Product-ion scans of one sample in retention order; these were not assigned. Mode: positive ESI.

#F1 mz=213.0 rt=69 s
146.0 100
137.0 66
176.0 34
116.0 31
98.0 23
146.5 20
107.0 19
135.1 16
90.5 13
108.5 13
99.5 11
138.0 9
147.0 8
213.2 6

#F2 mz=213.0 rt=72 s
146.0 100
137.0 94
107.0 33
116.0 31
98.0 28
90.5 18
176.5 15
117.0 15
176.0 14
108.5 14
118.0 10
50.6 10
125.0 10
146.5 9

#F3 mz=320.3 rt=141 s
163.0 100
241.0 31
181.0 12
243.0 11
199.0 10
181.0 8
183.0 8
172.4 8
242.0 8
165.0 8
164.0 8
191.2 7
63.0 7
168.9 7

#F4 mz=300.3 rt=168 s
300.3 100
140.1 14
263.7 8
220.9 7
257.3 7
163.0 6
170.0 6
181.0 6
245.1 5
207.7 5
171.1 5
259.0 5
299.9 5
272.0 5

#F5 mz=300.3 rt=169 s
300.3 100
140.1 12
263.7 7
241.0 6
209.2 4
181.0 4
220.9 4
141.1 4
260.0 3
223.9 3
268.0 3
85.9 3
224.1 3
227.1 3

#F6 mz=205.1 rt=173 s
205.1 100
178.1 51
181.0 8
66.3 7
196.1 7
163.0 6
127.8 6
106.8 5
175.8 5
185.6 5
195.6 5
57.7 4
122.1 4
140.0 4

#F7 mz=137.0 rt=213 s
116.0 100
107.0 71
108.5 34
99.5 18
98.0 18
117.5 17
125.0 17
135.0 15
90.5 13
107.5 13
127.5 11
115.0 10
115.9 10
93.5 10

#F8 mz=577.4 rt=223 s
577.4 100
499.2 11
405.1 8
372.9 8
516.8 8
500.1 8
125.0 7
458.8 7
450.8 7
439.8 7
317.9 7
295.2 7
421.9 6
424.9 6

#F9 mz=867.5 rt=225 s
453.2 100
454.2 22
455.2 21
437.2 8
448.8 7
457.2 7
55.1 6
472.2 6
413.0 6
625.8 6
456.2 6
802.4 6
717.2 6
126.0 5

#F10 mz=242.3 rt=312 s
242.3 100
163.0 11
74.4 9
168.8 9
198.0 9
169.2 9
182.0 8
162.1 8
207.1 8
156.4 8
175.1 7
185.0 7
144.1 7
118.0 7

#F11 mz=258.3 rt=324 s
258.3 100
256.3 12
160.0 10
204.4 9
217.9 9
219.1 8
117.1 8
189.2 8
119.1 8
144.0 8
123.6 8
252.8 8
123.1 8
256.3 8

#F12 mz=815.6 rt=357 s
815.5 100
767.0 13
673.5 12
176.0 12
726.8 12
692.7 11
296.5 11
709.4 10
645.7 10
630.7 10
602.4 9
603.4 9
707.8 9
340.2 9

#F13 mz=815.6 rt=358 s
815.5 100
227.0 14
637.7 8
367.2 7
718.3 7
349.9 7
724.8 7
346.2 6
660.7 6
684.8 6
588.7 6
602.4 6
603.4 6
657.0 6

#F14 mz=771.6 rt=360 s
771.5 100
232.1 5
227.0 4
691.8 4
500.9 4
608.8 4
681.2 4
81.1 4
411.4 4
771.4 4
160.0 4
461.2 4
757.0 4
693.0 3

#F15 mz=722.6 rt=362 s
722.5 100
579.4 65
372.2 61
243.9 57
590.8 55
689.0 54
268.9 52
322.9 49
467.3 49
522.8 49
614.8 49
657.7 49
693.1 49
654.8 46

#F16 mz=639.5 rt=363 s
639.4 100
159.0 8
553.7 8
287.1 7
508.1 7
555.7 7
437.2 6
465.9 6
494.8 6
243.9 6
315.1 6
543.9 6
595.1 6
424.1 5

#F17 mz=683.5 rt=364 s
683.4 100
226.9 4
390.6 2
611.4 2
82.0 2
265.1 2
609.0 2
309.2 2
565.8 2
414.9 2
418.9 2
548.8 2
358.1 2
372.2 2

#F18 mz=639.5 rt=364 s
639.4 100
586.8 7
342.8 6
135.1 6
421.1 6
336.3 5
598.8 5
603.8 5
161.0 5
365.1 4
554.3 4
353.1 4
497.5 4
273.1 4

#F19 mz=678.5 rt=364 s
678.5 100
254.9 57
661.5 55
547.9 51
387.9 50
361.2 49
630.7 49
148.1 48
508.8 48
597.3 48
555.9 47
327.2 45
678.5 44
675.0 43

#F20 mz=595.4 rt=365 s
595.4 100
591.2 5
227.1 5
331.2 4
188.1 4
193.0 4
480.0 4
199.1 4
306.2 4
554.2 4
317.1 4
183.1 4
324.8 4
595.6 4

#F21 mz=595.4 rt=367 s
595.4 100
193.1 4
310.2 4
361.3 3
243.1 3
595.1 3
382.5 3
331.2 3
262.1 3
497.8 3
135.0 3
488.5 3
503.2 3
513.1 3

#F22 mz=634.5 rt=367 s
634.5 100
618.4 52
553.8 51
475.6 42
617.4 42
100.3 40
316.9 39
242.9 38
491.3 36
499.2 35
177.1 34
261.1 34
529.4 34
235.1 33

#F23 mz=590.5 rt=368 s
590.4 100
309.3 29
573.4 28
509.3 27
574.4 25
311.2 24
186.1 23
228.0 23
305.9 21
456.1 21
516.0 21
540.8 19
335.3 19
342.9 19

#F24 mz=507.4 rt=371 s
507.3 100
259.1 5
323.1 5
316.7 5
127.0 5
156.1 4
319.9 4
356.9 4
188.0 4
351.8 4
504.8 4
262.1 4
301.1 4
355.3 4

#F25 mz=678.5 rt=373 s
247.2 100
678.5 79
149.0 71
566.1 57
195.1 55
350.9 52
554.9 52
218.1 50
402.9 50
183.1 48
637.2 48
596.8 47
226.9 44
291.2 44

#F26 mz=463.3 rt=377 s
463.3 100
215.1 5
377.2 4
337.2 3
416.0 3
245.1 3
188.1 3
127.0 3
186.1 3
336.3 3
349.3 3
321.0 3
326.9 3
129.0 3

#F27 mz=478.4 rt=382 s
478.3 100
455.2 11
470.5 10
373.4 10
368.0 9
473.3 9
430.7 8
435.3 8
478.4 8
301.4 8
227.0 8
378.0 8
419.3 7
454.0 7

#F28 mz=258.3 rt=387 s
258.3 100
190.2 10
159.0 7
115.0 7
240.6 7
66.4 6
198.1 6
246.0 6
251.7 6
197.0 6
139.0 5
121.1 5
219.9 5
238.6 5

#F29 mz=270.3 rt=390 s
270.3 100
238.2 7
112.0 7
99.1 7
129.0 7
183.2 7
249.1 7
160.1 7
182.8 6
233.2 6
251.2 6
195.2 6
254.9 6
77.2 6

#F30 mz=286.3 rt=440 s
286.3 100
284.3 10
284.3 7
113.1 5
181.9 4
220.9 4
261.3 4
278.5 3
229.2 3
278.3 3
221.0 3
255.2 3
135.5 3
68.3 3

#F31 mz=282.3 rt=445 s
282.3 100
282.1 15
262.7 13
263.5 10
279.2 10
197.9 9
263.1 9
244.1 9
126.1 9
254.4 9
154.1 9
119.1 8
251.2 8
280.2 8

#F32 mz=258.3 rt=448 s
258.3 100
256.3 12
256.3 9
258.2 8
131.8 8
256.1 8
109.1 7
165.1 7
165.2 7
201.1 7
211.5 7
181.1 7
197.1 7
240.3 7

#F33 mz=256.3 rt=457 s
256.3 100
126.1 5
198.4 5
123.1 5
133.1 4
146.0 4
224.6 4
83.2 4
173.7 4
212.0 4
133.9 4
68.7 4
170.6 4
234.0 4

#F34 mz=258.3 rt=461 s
258.3 100
256.3 20
224.8 8
125.0 8
155.8 7
222.0 7
195.1 7
256.3 7
47.8 7
218.9 7
234.9 7
175.2 6
148.0 6
121.0 6

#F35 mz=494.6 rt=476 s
494.6 100
288.9 21
227.0 18
356.9 11
245.3 11
381.3 10
283.2 10
350.9 10
360.9 10
424.9 10
460.3 10
463.3 9
347.4 8
442.2 8

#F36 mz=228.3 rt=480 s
228.2 100
187.0 12
145.9 9
163.9 6
147.4 6
129.0 5
210.2 5
56.5 5
228.2 5
205.0 5
111.1 5
160.1 4
136.1 4
189.7 4

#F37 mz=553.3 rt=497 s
553.3 100
419.2 8
336.9 7
528.0 7
178.0 6
350.9 6
324.0 6
458.0 6
551.3 6
524.3 6
553.2 6
525.8 6
551.6 6
418.9 6

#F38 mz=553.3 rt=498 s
553.3 100
553.3 7
553.3 4
440.2 4
449.6 4
244.9 4
418.9 4
263.1 4
289.2 4
480.8 4
84.5 4
220.9 4
374.0 4
468.9 4

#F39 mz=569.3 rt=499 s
569.2 100
226.9 11
159.0 9
179.0 8
368.8 7
567.2 7
346.2 6
540.5 6
404.8 6
250.9 6
503.2 6
313.2 6
569.7 6
509.8 5

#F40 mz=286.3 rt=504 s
286.3 100
284.3 12
161.1 7
229.7 6
133.9 5
251.1 4
284.2 4
268.3 4
271.2 4
97.1 4
188.5 4
220.9 4
129.1 4
229.9 4

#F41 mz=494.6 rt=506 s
494.6 100
227.0 15
288.9 9
494.3 8
494.8 7
320.1 5
270.3 5
471.8 5
309.1 5
209.9 5
262.9 4
192.4 4
492.9 4
205.1 4

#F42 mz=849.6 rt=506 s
849.6 100
553.3 13
227.0 13
454.3 12
186.2 11
677.0 11
642.9 10
124.1 9
187.2 9
497.8 9
590.4 8
159.0 8
713.1 8
787.8 8

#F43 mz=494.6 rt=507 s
494.6 100
226.9 13
159.0 13
294.9 7
288.9 7
278.8 6
373.2 6
494.8 6
417.2 6
491.6 5
252.7 5
494.3 5
300.2 5
424.9 4

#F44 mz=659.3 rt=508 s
659.3 100
227.0 22
657.4 13
456.8 11
313.2 10
541.4 10
509.9 9
611.8 9
288.9 8
329.2 8
337.6 8
506.8 8
174.9 8
549.8 8

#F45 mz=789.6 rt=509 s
789.5 100
675.2 17
516.3 14
226.9 13
567.8 10
156.1 9
432.8 9
438.5 8
608.8 8
195.0 8
498.9 8
553.2 7
448.9 7
682.8 7

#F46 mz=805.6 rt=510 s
805.5 100
227.0 27
159.0 9
172.1 8
670.8 7
424.9 6
604.7 6
643.9 6
666.8 6
173.0 6
309.3 6
313.2 6
405.3 6
399.2 6

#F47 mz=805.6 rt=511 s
805.5 100
142.9 6
153.3 6
227.0 5
358.2 5
498.1 5
735.9 5
718.8 5
339.2 5
696.8 5
310.2 4
553.7 4
269.0 4
614.5 4

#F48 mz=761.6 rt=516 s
761.5 100
424.9 8
227.0 6
288.9 6
362.9 6
242.9 5
218.9 5
216.9 5
77.7 5
522.6 5
716.7 4
394.9 4
622.2 4
560.9 4

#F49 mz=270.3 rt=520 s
270.3 100
126.7 9
108.4 8
130.0 8
141.0 7
201.0 7
175.0 7
248.1 7
206.6 7
246.0 7
159.9 7
84.1 6
111.1 6
235.1 6

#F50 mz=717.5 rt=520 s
717.5 100
294.9 16
227.0 14
441.1 11
242.9 11
277.1 10
309.1 10
243.1 9
447.3 9
430.9 9
289.9 9
559.3 9
647.9 9
526.8 8

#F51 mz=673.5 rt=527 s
673.4 100
227.0 3
671.3 3
349.0 2
605.8 2
362.9 2
264.9 2
421.2 2
498.9 2
636.5 2
159.0 2
321.2 2
399.2 2
437.2 2

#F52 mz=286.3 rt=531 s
286.3 100
284.3 77
220.9 7
145.2 4
284.2 4
144.1 4
177.1 4
253.2 4
257.2 3
81.7 3
110.1 3
129.1 3
225.2 3
261.9 3

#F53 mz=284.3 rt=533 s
284.3 100
98.1 3
242.2 2
116.4 2
172.2 2
97.1 2
139.5 2
153.9 2
215.9 2
57.9 2
177.2 2
158.1 2
224.1 2
143.2 2

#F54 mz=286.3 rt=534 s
286.3 100
284.3 38
165.7 3
286.1 3
278.6 3
135.1 3
228.2 3
269.3 2
281.9 2
284.4 2
57.1 2
104.9 2
116.1 2
124.1 2

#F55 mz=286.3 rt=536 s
286.3 100
284.3 26
268.3 8
196.6 4
127.2 4
171.8 4
60.8 3
247.9 3
171.2 3
177.1 3
284.4 3
113.1 3
140.8 3
137.9 3

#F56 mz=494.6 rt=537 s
494.6 100
242.3 5
288.9 5
226.9 4
475.3 3
491.9 3
400.8 3
477.0 3
403.5 3
494.3 3
433.8 3
451.1 3
492.5 3
216.1 3

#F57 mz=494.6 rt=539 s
494.6 100
288.9 8
227.0 6
356.9 6
381.3 5
359.1 5
65.3 4
290.9 3
467.2 3
362.9 3
394.2 3
466.8 3
485.3 3
449.9 3

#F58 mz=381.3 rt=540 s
381.3 100
159.0 11
158.6 10
255.2 9
336.4 9
129.0 8
227.0 8
340.4 8
343.3 7
379.3 7
193.3 6
381.4 6
156.9 6
160.0 6

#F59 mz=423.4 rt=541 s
423.3 100
288.9 5
187.1 5
357.2 4
421.2 4
223.0 4
270.8 4
278.7 4
195.1 4
339.2 4
218.9 4
151.1 4
341.2 4
321.8 3

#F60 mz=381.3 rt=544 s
381.3 100
163.0 9
381.1 9
322.8 9
338.3 9
232.9 8
225.0 8
368.9 8
239.2 8
306.1 8
164.0 8
320.1 8
356.0 8
175.9 7

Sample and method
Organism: Cyanobacteria
MS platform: maXis
Preparation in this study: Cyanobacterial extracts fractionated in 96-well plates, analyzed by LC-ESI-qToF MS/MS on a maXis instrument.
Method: LC-ESI-qToF MS/MS, maXis
Data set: Cyanobacteria
